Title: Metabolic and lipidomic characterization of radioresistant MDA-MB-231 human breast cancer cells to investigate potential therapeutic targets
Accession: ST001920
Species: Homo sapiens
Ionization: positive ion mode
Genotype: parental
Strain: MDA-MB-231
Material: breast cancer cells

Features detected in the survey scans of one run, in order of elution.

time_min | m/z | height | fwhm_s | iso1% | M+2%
0.11 | 622.3 | 1.0e4 | 5 | - | -
0.11 | 1028.8 | 1.0e4 | 1 | - | -
0.11 | 1059.6 | 9.9e3 | 1 | - | -
0.11 | 597.3 | 9.6e3 | 2 | - | -
0.11 | 1169.3 | 1.7e4 | 7 | - | -
0.11 | 684.1 | 1.7e4 | 3 | - | -
0.11 | 648.8 | 1.6e4 | 3 | - | -
0.11 | 622.8 | 1.6e4 | 9 | - | -
0.11 | 840.6 | 1.5e4 | 1 | - | -
0.11 | 685.1 | 1.5e4 | 4 | - | -
0.11 | 747.7 | 1.4e4 | 1 | - | -
0.11 | 876.6 | 1.2e4 | 1 | - | -
0.11 | 1108.1 | 1.1e4 | 1 | - | -
0.11 | 1059.2 | 1.0e4 | 1 | - | -
0.12 | 821.3 | 2.1e4 | 4 | - | -
0.12 | 508.7 | 2.1e4 | 5 | - | -
0.12 | 578.0 | 2.0e4 | 2 | - | -
0.12 | 834.7 | 1.9e4 | 6 | 50 | -
0.12 | 796.9 | 1.7e4 | 3 | - | -
0.12 | 1082.0 | 1.5e4 | 2 | - | -
0.12 | 793.4 | 1.4e4 | 4 | - | -
0.12 | 836.4 | 1.4e4 | 3 | - | -
0.12 | 794.1 | 1.4e4 | 4 | - | -
0.12 | 1038.9 | 1.3e4 | 4 | - | -
0.12 | 1032.8 | 1.1e4 | 1 | - | -
0.12 | 1085.5 | 1.1e4 | 2 | - | -
0.12 | 1032.0 | 1.1e4 | 2 | - | -
0.12 | 580.9 | 1.0e4 | 2 | - | -
0.12 | 1095.2 | 1.0e4 | 1 | - | -
0.12 | 834.7 | 2.1e4 | 14 | 46 | -
0.12 | 580.3 | 1.8e4 | 7 | - | -
0.12 | 1042.0 | 1.7e4 | 3 | - | -
0.12 | 522.7 | 1.3e4 | 2 | - | -
0.12 | 586.4 | 1.3e4 | 3 | - | -
0.12 | 1054.0 | 1.1e4 | 1 | - | -
0.12 | 1084.8 | 9.4e3 | 1 | - | -
0.12 | 894.7 | 1.6e4 | 6 | - | -
0.12 | 1026.6 | 1.5e4 | 3 | - | -
0.12 | 842.5 | 1.4e4 | 3 | - | -
0.12 | 615.9 | 1.4e4 | 2 | - | -
0.12 | 774.2 | 1.4e4 | 4 | - | -
0.12 | 792.1 | 1.3e4 | 3 | - | -
0.12 | 639.8 | 1.3e4 | 4 | - | -
0.12 | 1056.7 | 1.3e4 | 2 | - | -
0.12 | 1087.3 | 1.3e4 | 6 | - | -
0.12 | 1092.3 | 1.3e4 | 1 | - | -
0.12 | 716.5 | 1.3e4 | 1 | - | -
0.12 | 984.3 | 1.2e4 | 6 | - | -
0.12 | 1031.5 | 1.1e4 | 1 | - | -
0.12 | 1130.4 | 1.1e4 | 3 | - | -
0.12 | 771.7 | 1.0e4 | 1 | - | -
0.12 | 1025.0 | 9.7e3 | 2 | - | -
0.12 | 686.3 | 1.9e4 | 2 | - | -
0.12 | 782.2 | 1.8e4 | 2 | - | -
0.12 | 719.9 | 1.8e4 | 2 | - | -
0.12 | 480.7 | 1.6e4 | 7 | - | -
0.12 | 777.3 | 1.5e4 | 3 | - | -
0.12 | 616.7 | 1.5e4 | 7 | - | -
0.12 | 778.5 | 1.5e4 | 2 | 78 | -
0.12 | 638.5 | 1.4e4 | 5 | - | -
0.12 | 944.7 | 1.2e4 | 4 | - | -
0.12 | 679.4 | 1.1e4 | 2 | - | -
0.12 | 744.4 | 2.0e4 | 2 | - | -
0.12 | 1168.7 | 1.7e4 | 2 | - | -
0.12 | 584.8 | 1.6e4 | 6 | - | -
0.12 | 640.2 | 1.6e4 | 18 | - | -
0.12 | 579.6 | 1.6e4 | 3 | - | -
0.12 | 770.4 | 1.5e4 | 4 | - | -
0.12 | 829.1 | 1.2e4 | 4 | - | -
0.13 | 577.3 | 1.8e4 | 7 | - | -
0.13 | 773.4 | 1.7e4 | 5 | - | -
0.13 | 1038.2 | 1.5e4 | 5 | - | -
0.13 | 780.3 | 1.4e4 | 3 | - | -
0.13 | 1039.6 | 1.4e4 | 4 | - | -
0.13 | 630.6 | 1.2e4 | 1 | - | -
0.13 | 742.5 | 1.2e4 | 2 | - | -
0.13 | 1030.6 | 1.2e4 | 1 | - | -
0.13 | 791.5 | 1.1e4 | 3 | - | -
0.13 | 851.7 | 1.1e4 | 2 | - | -
0.13 | 839.1 | 1.1e4 | 1 | - | -
0.13 | 1054.6 | 1.1e4 | 5 | - | -
0.13 | 756.9 | 1.0e4 | 1 | - | -
0.13 | 1079.3 | 9.6e3 | 1 | - | -
0.13 | 1130.9 | 9.4e3 | 2 | - | -
0.13 | 822.9 | 2.1e4 | 9 | - | -
0.13 | 811.6 | 2.1e4 | 7 | - | -
0.13 | 795.8 | 2.0e4 | 5 | - | -
0.13 | 607.2 | 2.0e4 | 9 | - | -
0.13 | 895.9 | 1.8e4 | 1 | - | -
0.13 | 614.1 | 1.6e4 | 4 | - | -
0.13 | 848.4 | 1.5e4 | 2 | - | -
0.13 | 1044.0 | 1.4e4 | 2 | - | -
0.13 | 1070.2 | 1.4e4 | 3 | - | -
0.13 | 756.5 | 1.4e4 | 3 | - | -
0.13 | 590.8 | 1.3e4 | 3 | - | -
0.13 | 827.2 | 1.3e4 | 5 | - | -
0.13 | 1057.5 | 1.2e4 | 2 | - | -
0.13 | 669.2 | 1.2e4 | 1 | - | -
0.13 | 1007.5 | 1.2e4 | 1 | - | -
0.13 | 1155.8 | 1.1e4 | 1 | - | -
